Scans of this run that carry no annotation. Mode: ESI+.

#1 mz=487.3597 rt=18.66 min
487.3615 : 999, 80.9461 : 142, 98.0237 : 87, 71.0844 : 83, 150.0871 : 81, 158.9660 : 69, 85.1024 : 63, 119.0855 : 63,
169.1348 : 63, 184.9905 : 59, 226.9529 : 59, 313.2729 : 55, 165.1137 : 51, 216.9226 : 51, 340.0807 : 51, 73.0264 : 49,
194.1140 : 37

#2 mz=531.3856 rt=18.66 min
531.3855 : 999, 195.0033 : 148, 70.0641 : 67, 371.1862 : 67, 100.1122 : 53, 374.2681 : 39, 491.3677 : 39, 186.1262 : 36,
298.8862 : 32, 413.2710 : 32, 81.0193 : 31, 184.1558 : 31, 171.1128 : 28, 238.9877 : 28, 389.7705 : 24

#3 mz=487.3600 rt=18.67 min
487.3589 : 999, 156.9539 : 130, 80.9447 : 50, 311.1331 : 46, 123.0966 : 45, 194.1137 : 44, 292.9243 : 44, 142.9374 : 40,
90.9757 : 38, 155.0152 : 38, 84.0790 : 31, 434.9904 : 31, 214.9131 : 29, 399.2047 : 29, 266.9899 : 25, 95.0850 : 24,
216.9205 : 24, 226.9518 : 24

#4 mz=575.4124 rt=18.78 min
575.4130 : 999, 86.0988 : 67, 136.0619 : 61, 71.0582 : 53, 395.2069 : 50, 122.0709 : 47, 91.0544 : 46, 220.0231 : 46,
529.2385 : 24, 283.0650 : 22, 427.2724 : 22

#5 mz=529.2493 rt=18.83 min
198.9738 : 999, 529.2498 : 805, 437.2056 : 340, 216.9856 : 215, 178.1196 : 194, 339.2955 : 177, 89.0583 : 172, 62.9812 : 151,
156.9530 : 151, 284.1376 : 138, 438.2100 : 138, 60.0623 : 129, 90.9772 : 125, 124.9363 : 121, 271.1186 : 121, 127.0963 : 112,
142.9471 : 112, 209.0515 : 103

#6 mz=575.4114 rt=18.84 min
575.4109 : 999, 299.1951 : 170, 204.1740 : 90, 67.0527 : 88, 573.5160 : 88, 157.9555 : 82, 110.0556 : 75, 81.0461 : 73,
203.0896 : 73, 242.9222 : 73, 523.8015 : 73, 298.2544 : 67, 218.9249 : 60, 370.8752 : 54, 184.9881 : 52, 194.1122 : 52,
558.3577 : 52, 371.2556 : 41

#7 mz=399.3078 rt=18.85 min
399.3101 : 999, 81.0183 : 114, 81.0261 : 109, 156.9491 : 91, 124.0877 : 83, 202.1595 : 81, 260.1187 : 78, 269.0768 : 68,
359.2415 : 66, 165.1102 : 61, 90.9753 : 58, 315.1834 : 48, 129.9885 : 40, 328.1584 : 38

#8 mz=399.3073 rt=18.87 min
399.3075 : 999, 81.0179 : 106, 216.1736 : 92, 150.0960 : 89, 272.0927 : 89, 170.0961 : 87, 136.9294 : 85, 190.1521 : 56,
84.9119 : 54, 282.1341 : 42

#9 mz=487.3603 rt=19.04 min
487.3593 : 999, 98.9853 : 169, 194.1205 : 134, 57.0677 : 124, 216.9208 : 124, 117.0897 : 112, 161.1167 : 109, 158.9493 : 89,
239.1742 : 89, 67.0516 : 80, 175.0349 : 77, 313.2715 : 77, 244.8891 : 70, 298.1346 : 70, 314.2845 : 64, 80.9464 : 61,
226.9523 : 61, 311.7605 : 54

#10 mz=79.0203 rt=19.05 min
63.9975 : 999, 46.9935 : 480, 48.9735 : 461, 79.0203 : 277, 51.0211 : 168, 65.9938 : 158, 53.0389 : 145, 62.9900 : 145,
61.0086 : 122, 60.9730 : 116, 64.9849 : 116, 47.9980 : 103, 54.4906 : 93, 47.9654 : 90, 57.9417 : 52, 58.0975 : 52

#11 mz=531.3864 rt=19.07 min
531.3866 : 999, 70.0641 : 119, 254.9853 : 116, 88.0219 : 109, 458.1935 : 96, 463.1857 : 93, 85.9957 : 91, 59.0607 : 88,
281.1337 : 88, 271.1376 : 85, 100.0839 : 83, 188.1031 : 78, 329.0371 : 72, 81.0167 : 67, 159.1019 : 65, 329.2156 : 62,
529.4548 : 62, 143.0705 : 52

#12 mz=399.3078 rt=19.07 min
399.3068 : 999, 81.0167 : 293, 198.1332 : 153, 156.9549 : 143, 205.1835 : 139, 150.0864 : 114, 272.2299 : 111, 228.1412 : 107,
258.1505 : 89, 80.9462 : 82, 331.1880 : 61, 384.2100 : 54

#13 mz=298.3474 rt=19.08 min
298.3452 : 999, 255.2308 : 138, 172.0767 : 135, 168.0767 : 117, 57.0702 : 114, 74.0950 : 111, 101.0595 : 108, 113.0630 : 105,
81.0713 : 96, 95.0881 : 81, 144.0639 : 66

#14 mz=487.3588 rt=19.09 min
487.3611 : 999, 313.2693 : 234, 156.9556 : 198, 64.9768 : 150, 93.0572 : 146, 307.1812 : 146, 282.9007 : 143, 80.9476 : 139,
193.1067 : 139, 128.9560 : 135, 90.9794 : 128, 343.6716 : 106, 417.3362 : 95, 485.3455 : 95, 158.9639 : 70, 337.2204 : 70,
292.9226 : 66

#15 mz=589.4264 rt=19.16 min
589.4272 : 999, 126.0893 : 51, 226.9504 : 48, 322.2153 : 43, 513.2051 : 40, 90.0208 : 39, 93.0700 : 39, 366.9102 : 39,
158.9653 : 36, 219.1773 : 33, 515.4451 : 33, 165.1135 : 31, 128.9544 : 29, 268.9681 : 25, 164.9241 : 24, 200.9516 : 24,
361.2375 : 24

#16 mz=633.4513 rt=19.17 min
633.4527 : 999, 226.9516 : 261, 493.3876 : 180, 90.9775 : 153, 57.0318 : 142, 494.3885 : 84, 183.1383 : 74, 165.1219 : 68,
69.0682 : 61, 227.0261 : 56, 55.0531 : 54, 301.2141 : 50, 93.0695 : 43, 156.9529 : 40, 305.1686 : 39, 120.9637 : 38,
180.9600 : 38, 224.9409 : 37

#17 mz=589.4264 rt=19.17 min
589.4258 : 999, 369.0696 : 115, 164.9201 : 95, 165.1154 : 92, 256.2052 : 89, 296.2367 : 82, 227.0616 : 79, 115.0749 : 77,
295.1960 : 74, 123.1171 : 69, 185.1142 : 69, 87.0424 : 66, 318.9522 : 64, 164.9953 : 59, 280.2024 : 59, 218.9250 : 56,
351.1289 : 56, 258.0749 : 54

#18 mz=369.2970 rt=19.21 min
369.2973 : 999, 96.9916 : 169, 120.9706 : 123, 107.9673 : 79, 184.1114 : 64, 159.9570 : 61, 308.1875 : 61, 135.1187 : 56,
95.0162 : 54, 145.1029 : 54

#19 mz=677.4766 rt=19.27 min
677.4784 : 999, 226.9497 : 174, 200.9523 : 104, 675.4119 : 94, 82.9436 : 91, 90.9740 : 88, 503.7184 : 88, 109.0633 : 86,
231.2029 : 86, 364.0186 : 83, 292.9274 : 81, 80.9518 : 78, 181.0512 : 75, 348.9882 : 75, 420.8871 : 73, 464.4242 : 68,
271.9662 : 62, 339.2924 : 57

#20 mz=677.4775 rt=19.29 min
677.4786 : 999, 90.9786 : 117, 448.7793 : 96, 158.9632 : 91, 397.0624 : 84, 410.8391 : 84, 127.0410 : 80, 295.0618 : 80,
103.0741 : 73, 389.2848 : 73, 392.1962 : 68, 481.2619 : 66, 202.0819 : 63, 270.9562 : 61, 336.9358 : 61, 635.3365 : 61,
675.9561 : 61, 200.9516 : 59

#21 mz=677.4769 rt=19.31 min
677.4769 : 999, 226.9524 : 150, 104.1059 : 143, 90.9759 : 132, 195.0652 : 91, 294.9483 : 78, 200.9512 : 74, 305.2458 : 74,
480.8676 : 74, 521.2498 : 63, 187.1108 : 56, 269.9641 : 56, 280.2604 : 54, 324.2689 : 50, 216.9529 : 46, 270.9817 : 46,
347.1637 : 46, 283.1662 : 41

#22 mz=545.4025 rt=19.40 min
545.4033 : 999, 90.9754 : 77, 57.0687 : 51, 80.9486 : 50, 229.0959 : 50, 217.0430 : 48, 162.9416 : 43, 264.1327 : 41,
534.9068 : 41, 134.0586 : 37, 232.2071 : 34, 372.3666 : 31, 158.0972 : 30, 191.0279 : 30, 132.9901 : 27, 472.3988 : 27,
323.2520 : 24, 543.4761 : 24

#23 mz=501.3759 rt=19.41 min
501.3763 : 999, 158.9635 : 63, 133.0840 : 48, 387.2903 : 48, 134.1060 : 47, 122.0172 : 46, 248.2490 : 46, 217.0358 : 35,
45.0323 : 29, 356.2352 : 29, 399.1768 : 28, 441.2948 : 28, 227.9541 : 27, 499.5013 : 23

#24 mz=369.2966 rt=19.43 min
369.2969 : 999, 92.0519 : 117, 59.0489 : 100, 95.0467 : 84, 157.1001 : 77, 96.9230 : 51

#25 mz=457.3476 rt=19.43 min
457.3490 : 999, 282.1909 : 78, 215.0712 : 68, 81.0692 : 65, 122.1036 : 60, 184.9862 : 51, 415.1012 : 51, 174.1245 : 36,
214.9352 : 31

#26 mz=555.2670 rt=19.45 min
198.9740 : 999, 555.2670 : 983, 463.2198 : 726, 90.9773 : 371, 158.9648 : 330, 99.0803 : 232, 137.0205 : 220, 224.9414 : 189,
481.2275 : 189, 80.9480 : 160, 87.0440 : 151, 156.9507 : 132, 228.0846 : 126, 371.2229 : 116, 319.1457 : 110, 553.5478 : 110,
141.1468 : 107, 220.1044 : 94

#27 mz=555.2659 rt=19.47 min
555.2675 : 999, 198.9754 : 565, 463.2200 : 403, 124.9370 : 206, 158.9642 : 165, 226.9516 : 130, 224.9399 : 108, 464.2258 : 98,
80.9464 : 80, 216.9272 : 75, 90.9753 : 69, 178.1133 : 69, 200.9775 : 62, 273.0032 : 62, 371.8076 : 62, 248.9855 : 60,
357.0916 : 60, 137.0264 : 55

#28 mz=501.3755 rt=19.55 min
501.3780 : 999, 58.0746 : 155, 70.0638 : 128, 176.9790 : 118, 230.1099 : 101, 298.9152 : 101, 369.3038 : 98, 92.9793 : 95,
415.2829 : 95, 463.9919 : 91, 226.9565 : 88, 227.9550 : 88, 287.1892 : 88, 345.2383 : 81, 173.1065 : 71, 306.1610 : 67,
499.5193 : 67, 433.3376 : 61

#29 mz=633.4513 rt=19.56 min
633.4515 : 999, 226.9518 : 346, 90.9770 : 110, 493.3861 : 87, 292.9300 : 72, 303.0833 : 68, 183.1383 : 65, 156.9533 : 58,
266.2566 : 58, 224.9383 : 49, 492.8798 : 49, 214.1550 : 46, 494.3942 : 43, 175.0376 : 40, 290.9113 : 38, 363.7054 : 38,
364.0010 : 37, 158.9651 : 36

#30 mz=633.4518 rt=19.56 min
633.4514 : 999, 226.9533 : 343, 90.9767 : 159, 598.2714 : 63, 109.1020 : 50, 184.0711 : 48, 597.3517 : 45, 493.3882 : 42,
294.9350 : 38, 137.1310 : 36, 611.3796 : 36, 95.0870 : 34, 631.4206 : 34, 227.9521 : 31, 430.9261 : 31, 494.3936 : 31,
304.8619 : 30, 158.9632 : 29

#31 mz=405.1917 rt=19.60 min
405.1913 : 999, 128.0498 : 102, 288.1304 : 99, 280.1967 : 96, 132.0821 : 84, 156.9529 : 61, 336.1834 : 44

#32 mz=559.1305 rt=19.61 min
559.1299 : 999, 226.9507 : 37, 198.9805 : 19, 217.9328 : 17, 107.0850 : 15, 80.9476 : 15, 557.2835 : 15, 222.9095 : 15,
82.9433 : 14, 282.0437 : 14, 90.9757 : 13, 133.9824 : 13, 223.0623 : 12, 230.9236 : 12, 101.0721 : 12, 374.0952 : 12,
497.3232 : 11, 159.0998 : 11

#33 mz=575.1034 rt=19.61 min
176.0628 : 999, 290.9434 : 999, 320.2513 : 897, 125.0984 : 820, 423.3761 : 820, 170.0987 : 769, 157.1021 : 743, 390.1939 : 743,
251.1489 : 717, 305.1465 : 666, 292.2034 : 640, 575.0989 : 640, 251.0918 : 564, 365.3001 : 538, 474.7377 : 461, 366.8294 : 410,
179.0392 : 359, 484.1598 : 359

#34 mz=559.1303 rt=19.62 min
559.1305 : 999, 218.9198 : 40, 226.9514 : 25, 209.0340 : 22, 208.0312 : 20, 357.0691 : 20, 210.0285 : 17, 225.0595 : 16,
97.1004 : 14, 224.0604 : 14, 45.0141 : 13, 218.1254 : 13, 90.9753 : 12, 150.9754 : 12, 289.1255 : 12, 293.1317 : 12,
83.0849 : 11, 227.1767 : 11

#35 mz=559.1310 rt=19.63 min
559.1306 : 999, 90.9758 : 18, 165.1136 : 15, 358.0784 : 15, 223.0626 : 15, 97.1041 : 13, 208.0938 : 13, 355.0774 : 12,
557.2768 : 12, 81.0295 : 12, 267.0214 : 12, 73.0442 : 11, 233.1826 : 11, 284.0514 : 11, 220.9396 : 11, 134.0912 : 10,
159.9653 : 10, 89.0589 : 10

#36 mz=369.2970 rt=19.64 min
369.2986 : 999, 73.0460 : 181, 267.0014 : 113, 149.0459 : 101, 98.0577 : 68, 192.9805 : 53, 253.9576 : 53, 96.9926 : 51,
222.9408 : 39, 250.9671 : 38, 310.1023 : 38, 90.9757 : 35, 299.0592 : 30, 217.0945 : 26, 133.0143 : 24

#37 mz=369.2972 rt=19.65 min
369.2964 : 999, 73.0453 : 146, 355.0730 : 60, 359.2485 : 58, 285.0089 : 55, 96.9910 : 44, 335.1886 : 44, 267.0002 : 42,
182.0905 : 41, 88.0465 : 40, 250.9627 : 38, 142.9412 : 37, 278.9730 : 37, 80.9465 : 32, 176.0379 : 32, 353.2073 : 32,
45.0152 : 26, 211.1115 : 26

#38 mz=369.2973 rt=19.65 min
369.2982 : 999, 73.0461 : 259, 96.9931 : 92, 210.0880 : 54, 160.0837 : 53, 248.9892 : 52, 299.7120 : 50, 96.9245 : 46,
170.1167 : 43, 353.7094 : 41, 123.0425 : 40, 266.9930 : 40, 222.9057 : 39, 149.0457 : 38, 254.9877 : 32, 147.0643 : 31,
164.9240 : 29, 208.9383 : 29

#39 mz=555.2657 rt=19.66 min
555.2641 : 999, 198.9751 : 471, 73.0464 : 403, 207.0308 : 327, 223.0648 : 294, 124.9380 : 276, 281.0503 : 230, 463.2191 : 190,
356.0714 : 155, 464.2239 : 152, 355.0641 : 139, 191.0000 : 125, 226.9498 : 124, 216.9228 : 99, 90.9766 : 94, 158.9625 : 89,
267.9998 : 78, 80.9463 : 69

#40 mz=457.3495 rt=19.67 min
457.3488 : 999, 81.0319 : 48, 289.1924 : 48, 341.1485 : 44, 104.9851 : 43, 114.9503 : 42, 158.9677 : 39, 384.2695 : 33,
342.2231 : 23

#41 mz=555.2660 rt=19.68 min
555.2676 : 999, 198.9738 : 356, 463.2211 : 313, 73.0462 : 250, 207.0300 : 196, 223.0622 : 176, 216.9235 : 163, 226.9516 : 155,
124.9385 : 144, 355.0706 : 81, 171.1077 : 73, 156.9560 : 70, 194.1171 : 66, 120.0793 : 64, 268.9754 : 63, 553.5541 : 63,
223.0763 : 60, 285.0260 : 58

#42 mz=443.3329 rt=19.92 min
443.3351 : 999, 202.1592 : 130, 170.9683 : 111, 101.0709 : 96, 240.9206 : 89, 189.0750 : 74, 357.1362 : 74, 91.0528 : 70,
191.0222 : 70, 412.2929 : 67, 80.9475 : 52

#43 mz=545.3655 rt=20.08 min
545.3685 : 999, 511.8121 : 115, 328.1722 : 110, 524.8593 : 110, 221.1348 : 93, 543.5630 : 93, 485.2346 : 68, 290.1931 : 63,
100.0839 : 54, 511.3373 : 51, 256.2034 : 49, 164.9181 : 46, 496.2889 : 46, 101.0942 : 44, 216.9232 : 44, 194.1123 : 39

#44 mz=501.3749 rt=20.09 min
501.3749 : 999, 156.9536 : 187, 106.9488 : 113, 158.9638 : 113, 194.1150 : 110, 280.2097 : 103, 357.6865 : 87, 369.1953 : 77,
358.2323 : 74, 248.1456 : 71, 365.0989 : 71, 367.1862 : 71, 226.9537 : 61, 367.0098 : 55, 455.2101 : 55, 128.9531 : 48

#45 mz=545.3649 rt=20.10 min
545.3661 : 999, 57.0331 : 56, 284.9041 : 49, 109.0992 : 41, 351.2867 : 38, 158.9600 : 30, 226.9545 : 30, 80.9493 : 29,
487.3179 : 28, 430.8680 : 26, 275.1590 : 25, 274.9761 : 24, 288.8387 : 24, 162.9399 : 22, 342.8725 : 20, 278.2445 : 19,
528.4017 : 17

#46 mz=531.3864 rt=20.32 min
531.3841 : 999, 184.9881 : 156, 257.9621 : 145, 185.1180 : 125, 52.9990 : 119, 195.0017 : 110, 210.1267 : 110, 127.0870 : 107,
185.0709 : 107, 90.9783 : 98, 70.0640 : 96, 249.1553 : 90, 263.9545 : 90, 529.4036 : 84, 226.9546 : 72, 218.9177 : 70,
444.3586 : 67, 158.9500 : 58

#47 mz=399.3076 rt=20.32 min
399.3064 : 999, 81.0174 : 172, 165.1129 : 160, 94.0271 : 97, 370.2043 : 75, 156.9529 : 72, 194.1146 : 72, 85.0662 : 66,
199.1308 : 66, 216.1711 : 66, 95.0839 : 64, 172.0783 : 64, 192.1021 : 61, 381.3109 : 61, 90.9755 : 47, 353.1606 : 44

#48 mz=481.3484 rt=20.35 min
481.3504 : 999, 89.0591 : 106, 177.1144 : 58, 80.9478 : 50, 312.2668 : 47, 313.2739 : 42, 454.7255 : 42, 473.2654 : 41,
239.1550 : 37, 82.9447 : 34, 370.2448 : 31, 194.1165 : 30, 363.1521 : 30, 363.1795 : 29, 164.9236 : 25, 341.3138 : 24,
361.2514 : 21

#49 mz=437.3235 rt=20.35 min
437.3236 : 999, 98.9170 : 188, 87.0465 : 114, 167.0709 : 95, 90.9773 : 93, 171.1018 : 90, 184.9841 : 90, 233.0418 : 70,
157.0897 : 67, 155.0092 : 62, 376.2083 : 62

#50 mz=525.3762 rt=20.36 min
525.3746 : 999, 133.0856 : 150, 177.1124 : 113, 252.9721 : 102, 327.2000 : 70, 120.9857 : 65, 164.9214 : 55, 156.9541 : 52,
311.2493 : 52, 142.9356 : 50, 242.1944 : 50, 271.2222 : 50, 79.0539 : 46, 249.1192 : 46, 400.2919 : 46, 129.9870 : 44,
158.9651 : 44, 104.1087 : 41

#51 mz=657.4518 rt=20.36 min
657.4507 : 999, 90.9764 : 296, 655.4284 : 256, 224.9391 : 180, 655.5994 : 148, 193.1107 : 144, 158.9616 : 141, 186.0896 : 126,
128.9525 : 123, 139.0712 : 119, 142.9387 : 119, 197.1148 : 119, 182.8907 : 115, 331.2182 : 115, 655.9232 : 115, 590.3894 : 112,
97.1009 : 105, 388.9170 : 105

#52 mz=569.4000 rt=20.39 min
569.4019 : 999, 158.9631 : 146, 133.0846 : 92, 90.9750 : 85, 200.9488 : 60, 288.1832 : 60, 126.0542 : 58, 162.9517 : 57,
227.1176 : 55, 156.9582 : 54, 159.9674 : 52, 89.0605 : 49, 296.9754 : 49, 175.1320 : 45, 82.9423 : 43, 226.9615 : 42,
362.3049 : 37, 102.0753 : 36

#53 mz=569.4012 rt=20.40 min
569.4005 : 999, 98.0955 : 100, 227.9543 : 79, 162.9401 : 68, 133.0856 : 65, 226.9493 : 62, 90.9751 : 57, 101.0694 : 56,
76.0384 : 53, 160.9660 : 51, 376.8934 : 50, 430.8421 : 49, 158.9655 : 46, 405.1228 : 46, 80.9477 : 44, 142.0719 : 44,
567.3602 : 43, 567.4760 : 42

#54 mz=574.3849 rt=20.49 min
574.3860 : 999, 572.5197 : 98, 520.0664 : 50, 90.9772 : 46, 234.8903 : 41, 557.3188 : 39, 172.9407 : 38, 353.1286 : 35,
199.1340 : 33, 280.2046 : 33, 137.1336 : 30, 230.1538 : 28, 99.0795 : 27, 176.0672 : 27, 429.2759 : 26, 447.2876 : 25,
506.3409 : 24, 200.9618 : 22

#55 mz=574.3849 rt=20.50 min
574.3876 : 999, 226.9562 : 38, 393.2087 : 38, 166.0932 : 37, 211.0935 : 33, 147.0593 : 32, 265.1020 : 30, 254.9497 : 29,
234.8920 : 25, 372.2104 : 21, 445.2678 : 21, 572.5183 : 21, 189.1033 : 20, 254.1882 : 20, 174.9373 : 19, 284.9071 : 19,
96.9237 : 18, 243.9418 : 18

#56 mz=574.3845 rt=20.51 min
574.3849 : 999, 572.5209 : 83, 158.9624 : 78, 90.9758 : 62, 213.1105 : 55, 139.0780 : 44, 269.1385 : 43, 57.0335 : 38,
232.8960 : 38, 211.1433 : 37, 240.9138 : 36, 226.9926 : 32, 311.9274 : 29, 104.0079 : 26, 177.0692 : 26, 303.1158 : 26,
186.9120 : 25, 264.9216 : 25

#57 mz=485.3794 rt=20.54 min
485.3826 : 999, 156.9540 : 147, 157.1353 : 111, 184.9840 : 70, 101.0690 : 64, 147.0858 : 64, 213.0123 : 64, 224.9410 : 62,
292.9253 : 56, 149.1095 : 54, 329.1725 : 54, 194.1167 : 50, 218.9192 : 49, 458.7616 : 47, 232.0957 : 43, 180.1079 : 37,
343.1893 : 35, 483.4756 : 35

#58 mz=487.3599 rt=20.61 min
487.3593 : 999, 158.9649 : 404, 80.9470 : 236, 226.9554 : 214, 210.1137 : 187, 194.1157 : 168, 452.7995 : 156, 266.9878 : 137,
285.0293 : 137, 165.1197 : 133, 224.9410 : 130, 118.9718 : 126, 299.9453 : 114, 81.0685 : 111, 216.9208 : 111, 149.0207 : 107,
296.1492 : 99, 485.3846 : 99

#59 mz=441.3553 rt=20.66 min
441.3553 : 999, 97.1023 : 34, 84.9613 : 30, 184.0728 : 26, 134.0981 : 25, 158.0993 : 23, 439.4172 : 21, 157.0903 : 20,
152.0688 : 20, 135.0859 : 17, 156.9560 : 15, 401.2870 : 15, 385.2860 : 11

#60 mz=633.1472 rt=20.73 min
633.1496 : 999, 226.9512 : 535, 90.9773 : 406, 156.9553 : 84, 158.9640 : 81, 631.4752 : 58, 73.0148 : 43, 142.9430 : 41,
194.1143 : 39, 224.9411 : 35, 234.8961 : 35, 171.0379 : 32, 292.9247 : 30, 158.9482 : 29, 125.9906 : 28, 227.0326 : 27,
341.1975 : 27, 122.0585 : 25

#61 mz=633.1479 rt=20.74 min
633.1493 : 999, 226.9514 : 535, 90.9768 : 165, 292.9279 : 82, 224.9418 : 79, 158.9659 : 66, 194.1165 : 37, 362.9233 : 32,
165.1137 : 29, 156.9546 : 25, 374.1003 : 21, 630.7110 : 20, 74.0455 : 19, 493.3933 : 18, 81.0152 : 16, 184.9845 : 16,
133.0855 : 14, 184.1091 : 14

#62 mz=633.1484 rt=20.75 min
633.1491 : 999, 226.9514 : 234, 90.9760 : 74, 165.1130 : 30, 292.9343 : 29, 156.9533 : 25, 294.9418 : 22, 158.9662 : 18,
81.0170 : 15, 207.0316 : 11, 270.9742 : 11, 96.9203 : 11, 293.9261 : 11, 147.0664 : 10, 278.9683 : 10, 290.9175 : 10,
490.8747 : 10, 162.9404 : 10

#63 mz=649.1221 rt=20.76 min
647.4341 : 999, 226.9514 : 950, 649.1196 : 450, 90.9769 : 321, 106.9513 : 307, 158.9641 : 248, 242.9254 : 241, 646.9351 : 175,
380.2405 : 147, 473.3659 : 129, 174.9395 : 126, 174.9232 : 122, 375.9344 : 122, 213.1478 : 119, 419.2176 : 119, 426.4060 : 119,
191.0851 : 115, 595.4300 : 115

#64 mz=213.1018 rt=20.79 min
213.1010 : 999, 169.0755 : 510, 170.0824 : 406, 198.0780 : 249, 142.0643 : 102, 171.0807 : 82, 115.0511 : 80, 199.0817 : 80,
119.0682 : 73, 131.0683 : 71, 143.0598 : 69, 152.0534 : 65, 144.0717 : 63, 168.0669 : 61, 141.0681 : 55, 143.0743 : 53,
100.0209 : 51, 94.0594 : 47

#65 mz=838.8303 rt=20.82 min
226.9511 : 999, 90.9762 : 757, 158.9641 : 352, 156.9527 : 218, 292.9279 : 196, 362.9266 : 184, 227.9548 : 158, 232.0930 : 114,
498.9029 : 112, 142.9370 : 104, 294.9426 : 97, 430.8979 : 97, 634.8768 : 97, 91.9780 : 90, 233.0778 : 85, 836.4897 : 85,
106.9517 : 82, 172.9638 : 78

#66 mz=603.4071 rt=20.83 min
603.4041 : 999, 124.9390 : 71, 304.8568 : 63, 286.1621 : 60, 90.9773 : 52, 57.0321 : 51, 133.0859 : 48, 175.1311 : 45,
158.9651 : 44, 334.0384 : 39, 559.3376 : 37, 125.9361 : 35, 178.9986 : 35, 249.0737 : 35, 561.3666 : 33, 270.9771 : 31,
175.0970 : 29, 601.5417 : 29

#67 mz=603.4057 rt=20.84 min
603.4072 : 999, 101.0692 : 58, 166.9837 : 48, 601.5515 : 46, 162.9375 : 41, 215.1222 : 40, 226.9480 : 40, 264.1629 : 40,
122.0705 : 39, 256.2038 : 39, 263.1227 : 36, 489.3020 : 36, 574.3170 : 36, 128.9534 : 35, 361.9318 : 32, 557.2994 : 32,
269.1359 : 30, 416.0141 : 29

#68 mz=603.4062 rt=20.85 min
603.4059 : 999, 90.9765 : 96, 81.0169 : 41, 282.8711 : 39, 82.0329 : 38, 117.0910 : 36, 224.9411 : 36, 226.9597 : 36,
503.3200 : 34, 124.1141 : 32, 216.9261 : 29, 85.9968 : 28, 457.8457 : 28, 296.1896 : 24, 452.2120 : 24, 601.5561 : 24,
601.8501 : 24, 149.0175 : 23

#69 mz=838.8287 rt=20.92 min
226.9522 : 999, 90.9764 : 643, 158.9629 : 436, 224.9418 : 279, 362.9225 : 257, 430.9129 : 132, 105.1122 : 120, 213.0859 : 112,
164.9182 : 105, 803.0264 : 100, 108.9503 : 90, 174.9234 : 90, 437.1955 : 87, 91.9830 : 85, 327.1716 : 85, 751.9948 : 82,
556.0208 : 80, 294.9352 : 75

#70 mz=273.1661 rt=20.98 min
273.1674 : 999, 172.0770 : 154, 90.9767 : 130, 160.0420 : 106, 173.0853 : 103, 174.1364 : 100, 156.9544 : 89, 159.0647 : 83,
130.0692 : 77, 80.9484 : 74, 231.1477 : 74

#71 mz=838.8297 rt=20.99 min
226.9522 : 999, 90.9774 : 946, 362.9274 : 426, 156.9551 : 353, 430.9142 : 260, 142.9388 : 211, 292.9274 : 175, 158.9639 : 151,
164.9170 : 142, 498.8990 : 127, 360.9146 : 98, 203.0141 : 95, 86.0957 : 91, 428.9019 : 80, 140.0684 : 78, 750.7838 : 78,
91.9778 : 75, 113.0580 : 75

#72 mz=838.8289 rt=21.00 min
90.9763 : 999, 226.9511 : 922, 158.9645 : 677, 156.9535 : 535, 430.9142 : 301, 362.9272 : 269, 294.9370 : 192, 360.9379 : 145,
158.0205 : 139, 805.0188 : 127, 573.1602 : 109, 825.5827 : 109, 293.9322 : 106, 358.8761 : 106, 165.9911 : 103, 224.9432 : 103,
388.8142 : 98, 552.2424 : 98

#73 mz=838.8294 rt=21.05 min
90.9763 : 999, 226.9514 : 721, 156.9544 : 183, 158.9649 : 178, 430.9088 : 139, 498.9062 : 88, 428.8976 : 78, 173.1180 : 75,
294.9354 : 63, 219.0237 : 61, 317.1971 : 58, 292.9312 : 52, 411.1952 : 52, 303.1166 : 51, 632.8898 : 47, 194.8878 : 46,
496.8893 : 44, 587.2491 : 42

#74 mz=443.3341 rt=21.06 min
443.3337 : 999, 441.3632 : 85, 199.0314 : 82, 95.0853 : 78, 162.1229 : 78, 188.1411 : 61, 384.3503 : 52, 186.8799 : 38,
164.9247 : 35

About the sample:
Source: Pseudomonas aeruginosa
Mass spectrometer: timsTOF Pro
Study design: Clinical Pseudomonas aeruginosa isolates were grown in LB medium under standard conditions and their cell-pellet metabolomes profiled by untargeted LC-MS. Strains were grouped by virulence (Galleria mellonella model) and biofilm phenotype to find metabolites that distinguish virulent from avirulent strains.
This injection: time: grown to OD600 about 2; medium: LB medium; extract: methanol; material: bacterial cell pellet; strain: isolate F2224; method: reversed-phase C18 LC-MS, ESI positive, timsTOF Pro
Dataset: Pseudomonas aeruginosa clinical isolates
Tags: Pseudomonas aeruginosa
MassIVE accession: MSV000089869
